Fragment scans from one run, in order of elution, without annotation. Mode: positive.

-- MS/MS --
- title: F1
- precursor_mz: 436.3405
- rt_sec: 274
426.304 100.0
315.174 80.4
409.286 51.7
149.023 40.5
395.131 29.9
251.186 28.6
391.285 24.8
426.330 22.5
436.340 21.4
377.130 21.4
426.256 17.6
419.304 15.6
279.165 14.6
409.262 12.7
175.135 12.6
419.384 12.3
315.288 12.0
394.307 11.9
315.214 11.6
233.120 11.1
419.339 10.8
251.162 10.7
251.043 9.5
297.070 9.5
419.320 9.2
419.294 7.7
88.115 6.3
409.387 6.1
315.262 5.3
426.367 5.2
275.175 5.0
233.168 5.0
167.030 4.9
85.101 4.8
426.385 4.7
419.404 4.6

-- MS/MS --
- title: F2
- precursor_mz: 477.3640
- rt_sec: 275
449.339 100.0
468.316 22.1
59.062 16.3
283.173 10.9
477.362 10.3
468.354 9.1
468.400 6.4
468.382 5.7
468.263 5.0
419.316 4.1
451.359 3.1

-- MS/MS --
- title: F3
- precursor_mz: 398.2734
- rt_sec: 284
383.331 100.0
367.270 94.4
384.340 40.9
301.141 39.7
59.063 24.6
384.301 22.7
175.132 13.8
302.142 11.9
398.268 11.5
233.180 10.3
381.258 5.9
384.235 5.4
383.243 4.8
383.284 3.3
384.189 3.1
131.070 3.1

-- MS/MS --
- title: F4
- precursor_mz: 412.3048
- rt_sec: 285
367.270 100.0
395.267 85.7
383.331 74.8
384.329 61.9
398.273 40.0
59.051 31.7
301.144 29.2
175.133 26.7
87.046 12.5
117.090 11.2
203.130 10.8
233.169 9.9
233.181 9.4
398.408 8.8
398.327 8.7
381.257 8.7
383.299 7.6
302.149 6.9
384.252 5.4
251.191 5.0
398.212 4.8
231.162 4.8
381.191 4.7
398.383 4.7
384.274 4.6
340.360 4.5
321.225 4.2
376.316 4.2
291.216 4.0
383.260 3.9
398.349 3.6
173.040 3.5

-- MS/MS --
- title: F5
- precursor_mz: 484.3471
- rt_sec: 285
412.290 100.0
484.340 82.4
395.266 64.9
367.269 61.5
383.333 50.4
301.144 21.8
467.320 21.0
384.336 20.2
175.130 18.8
398.274 13.9
384.309 13.0
233.171 12.1
101.060 10.9
412.383 8.7
203.129 8.3
398.317 7.9
398.399 7.1
398.243 6.5
337.232 6.2
467.348 6.0
412.206 5.9
384.284 5.3
384.380 5.1
338.336 4.8
217.141 4.4
381.246 4.1
395.386 3.8
381.382 3.8
159.099 3.2

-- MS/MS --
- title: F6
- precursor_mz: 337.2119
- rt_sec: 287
59.062 100.0
149.023 47.7
309.226 10.7
337.209 6.3

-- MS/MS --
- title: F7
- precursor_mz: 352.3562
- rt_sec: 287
340.356 100.0
352.358 54.6
74.097 12.5
149.022 9.5
337.211 8.0
309.224 7.9
115.076 5.1
87.045 4.5
175.133 4.2

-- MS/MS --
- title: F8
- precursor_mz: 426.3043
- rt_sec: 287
340.357 100.0
352.358 97.8
426.307 51.9
409.279 36.0
352.237 23.4
101.060 13.9
309.225 12.6
337.213 7.6
175.133 4.7
352.275 3.6
159.100 3.3
335.203 3.3
217.137 3.0
149.023 3.0

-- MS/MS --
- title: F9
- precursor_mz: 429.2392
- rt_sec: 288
426.306 100.0
352.355 94.5
340.359 91.7
409.281 66.5
429.240 51.6
352.243 12.7
337.218 9.1
309.224 6.9
217.143 6.5
352.221 6.3
175.133 6.1
426.382 4.3
309.239 4.2
59.061 3.8
251.182 3.5

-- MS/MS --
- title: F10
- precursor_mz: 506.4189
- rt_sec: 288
429.239 100.0
426.303 91.2
352.359 78.5
340.354 70.7
409.281 67.1
88.113 46.4
506.419 40.0
429.320 23.7
429.296 14.2
352.229 13.3
426.349 11.8
426.265 10.8
337.208 10.1
429.346 10.1
352.312 9.3
429.216 8.2
429.370 7.5
429.394 6.2
429.196 5.7
309.234 5.5
426.225 5.4
241.109 5.2
489.311 5.0
426.379 4.6
426.253 4.4
352.274 4.2
340.388 4.1
412.390 3.8
409.237 3.5
409.321 3.0

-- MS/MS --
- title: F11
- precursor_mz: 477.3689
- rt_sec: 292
477.372 100.0
59.063 50.4
442.318 2.3
460.277 2.1
460.304 1.9
149.022 1.8
391.289 1.7

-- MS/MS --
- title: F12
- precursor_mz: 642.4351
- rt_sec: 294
625.411 100.0
642.440 59.1
522.415 26.4
539.444 10.2
505.350 8.2
385.293 6.5
410.271 6.2
252.124 6.2
105.071 4.6
191.107 3.8

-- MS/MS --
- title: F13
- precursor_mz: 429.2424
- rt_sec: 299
340.357 100.0
382.263 51.0
429.243 28.8
340.232 4.8
365.224 3.4

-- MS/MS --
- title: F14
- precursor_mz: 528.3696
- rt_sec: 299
340.358 100.0
429.240 48.1
528.373 42.8
382.282 26.7
382.245 24.9
429.320 14.7
511.358 9.8
365.255 7.5
203.123 6.6
429.367 6.0
365.215 5.9
175.134 5.2
340.189 5.2
231.156 4.9
340.232 4.9
291.211 4.1
337.221 3.8
382.308 3.6
429.193 3.6
323.202 3.5

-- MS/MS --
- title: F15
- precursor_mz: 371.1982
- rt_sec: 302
324.326 100.0
59.062 49.5
324.235 35.9
324.204 23.2
307.209 22.9
289.200 18.3
129.053 9.0
147.066 8.2
307.170 8.1
173.117 6.9
271.192 6.3
279.171 6.3
259.189 6.1
268.973 4.3
231.158 3.8
241.178 3.6

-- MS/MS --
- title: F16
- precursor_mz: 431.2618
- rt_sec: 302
431.260 100.0
371.201 74.6
324.325 20.7
371.320 15.8
324.242 11.0
324.199 10.0
307.216 6.7
371.254 5.6
259.189 3.8
354.365 3.0
371.274 3.0
153.061 2.8
289.202 2.4
396.342 2.3

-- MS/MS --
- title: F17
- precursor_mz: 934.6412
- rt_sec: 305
934.638 100.0
749.426 18.8
693.364 11.4
389.251 10.2
527.301 8.3
731.414 7.7
637.300 7.7
805.488 6.2
581.237 5.0
471.237 4.4
675.356 4.3
415.174 3.3
619.287 2.8
861.556 2.2
639.420 2.0
583.365 2.0
563.227 2.0
787.477 1.7
843.530 1.3
899.601 1.0
917.593 0.6

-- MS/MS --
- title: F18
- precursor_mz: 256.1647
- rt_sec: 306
149.023 100.0
163.074 44.2
127.085 28.0
239.143 16.8
239.124 14.7
214.153 14.6
84.083 7.3
105.035 6.3
256.165 6.1
133.084 5.5
172.983 5.3
221.110 4.2
59.050 3.5
59.060 3.4

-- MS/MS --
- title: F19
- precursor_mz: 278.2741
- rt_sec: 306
149.023 100.0
163.075 73.3
256.263 73.0
256.167 40.0
176.020 27.1
239.142 23.5
239.128 21.9
158.010 20.8
214.153 16.8
194.038 14.1
127.086 13.9
261.248 13.1
88.110 12.7
172.993 10.7
59.067 10.4
207.138 9.7
115.076 8.3
256.129 8.1
256.234 8.1
176.031 7.6
256.187 7.6
261.131 7.1
256.093 6.5
104.995 6.2
57.036 6.1
141.088 6.0
173.089 5.3
170.081 5.3
239.165 5.2
256.202 4.9
243.129 4.7
133.084 4.7
205.093 4.4
197.088 4.3
177.113 4.0
194.028 4.0

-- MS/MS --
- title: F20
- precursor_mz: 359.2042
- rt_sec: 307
338.342 100.0
359.206 80.5
338.216 52.4
321.316 13.0
256.262 11.7
321.188 11.6
342.094 7.0
313.198 6.5
303.306 5.5
278.165 5.0
293.196 4.3
338.262 3.5
214.143 3.5
149.022 3.4
301.151 3.2
59.062 3.2
198.181 3.1
128.950 3.0
303.200 3.0

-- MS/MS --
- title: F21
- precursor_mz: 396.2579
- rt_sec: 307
359.205 100.0
338.341 69.3
396.260 67.9
59.062 26.5
338.217 24.7
359.371 22.2
101.060 19.8
313.197 12.9
321.190 11.3
301.147 11.0
379.235 10.5
342.096 10.5
321.316 8.0
338.366 7.5
159.064 6.6
338.250 6.1
217.140 6.1
351.232 5.4
118.122 4.8
87.045 4.4
256.261 4.4
303.296 4.3
115.075 3.7
159.100 3.6
278.191 3.4
231.158 3.4
361.224 3.3
203.124 3.2
293.185 3.2
342.250 3.2
129.051 3.1

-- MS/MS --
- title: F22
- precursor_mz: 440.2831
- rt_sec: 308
396.258 100.0
440.287 84.7
359.206 58.3
338.342 37.6
338.213 16.5
203.129 13.6
87.045 13.1
379.238 13.0
313.200 9.9
351.238 9.7
59.051 8.8
359.374 8.8
321.195 8.3
423.253 7.6
347.247 7.2
115.073 7.0
175.130 6.9
396.339 6.9
217.140 6.8
423.290 6.4
231.159 6.3
159.064 6.2
321.316 6.2
173.116 5.3
396.395 5.0
101.062 5.0
395.273 4.9
275.143 4.8
396.303 4.3
338.238 4.3
88.108 4.2
301.144 3.5
303.303 3.1

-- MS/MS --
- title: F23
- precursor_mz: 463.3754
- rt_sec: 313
410.277 100.0
463.378 42.9
165.090 18.3
410.410 11.1
338.342 7.9
410.340 7.2
193.086 7.1
256.264 5.2
393.295 4.5
211.094 3.8
393.254 3.5
301.143 3.5

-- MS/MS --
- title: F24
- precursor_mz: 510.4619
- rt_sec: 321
510.463 100.0
59.062 21.0
469.325 7.1
493.401 4.0
184.073 3.7
452.409 2.4
493.483 1.7
241.108 1.5
493.431 1.3
182.119 1.1
492.477 0.8
283.175 0.7
269.247 0.7
88.111 0.7
213.182 0.6
409.263 0.6

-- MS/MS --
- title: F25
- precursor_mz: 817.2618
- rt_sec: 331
817.259 100.0
776.227 88.8
371.101 22.0
355.070 19.9
59.063 12.2
445.121 12.2
741.199 12.1
429.090 12.0
299.061 8.6
359.030 8.5
503.109 8.2
285.009 3.0
519.139 3.0
297.082 2.8

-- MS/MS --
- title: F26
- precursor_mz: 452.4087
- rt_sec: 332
452.406 100.0
182.115 59.9
239.147 11.1
200.130 7.1
59.062 6.8
133.084 6.3
417.337 4.5
435.370 3.4
129.061 3.0
149.025 2.4
435.387 2.3
100.046 2.2
268.034 2.1
100.039 2.0
89.062 1.9

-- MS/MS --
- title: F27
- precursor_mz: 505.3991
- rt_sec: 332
452.410 100.0
182.117 66.3
505.392 30.2
59.062 21.0
239.150 15.9
452.320 10.4
435.379 9.0
200.131 8.7
452.240 3.2

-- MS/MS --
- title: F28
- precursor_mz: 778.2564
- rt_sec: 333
613.519 100.0
327.290 10.3

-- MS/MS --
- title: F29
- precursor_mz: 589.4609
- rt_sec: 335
491.373 100.0
589.460 83.1
59.062 29.7
491.302 11.0
491.451 9.5
491.256 8.6
474.307 5.2
418.262 4.5
250.179 4.4
531.424 4.4

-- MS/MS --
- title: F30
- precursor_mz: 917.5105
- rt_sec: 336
917.514 100.0
911.497 84.7
895.532 48.1
286.989 4.0

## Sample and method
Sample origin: Mus musculus
Run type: standard
Method: QTOF positive mode
Material: lipid standards
Dataset: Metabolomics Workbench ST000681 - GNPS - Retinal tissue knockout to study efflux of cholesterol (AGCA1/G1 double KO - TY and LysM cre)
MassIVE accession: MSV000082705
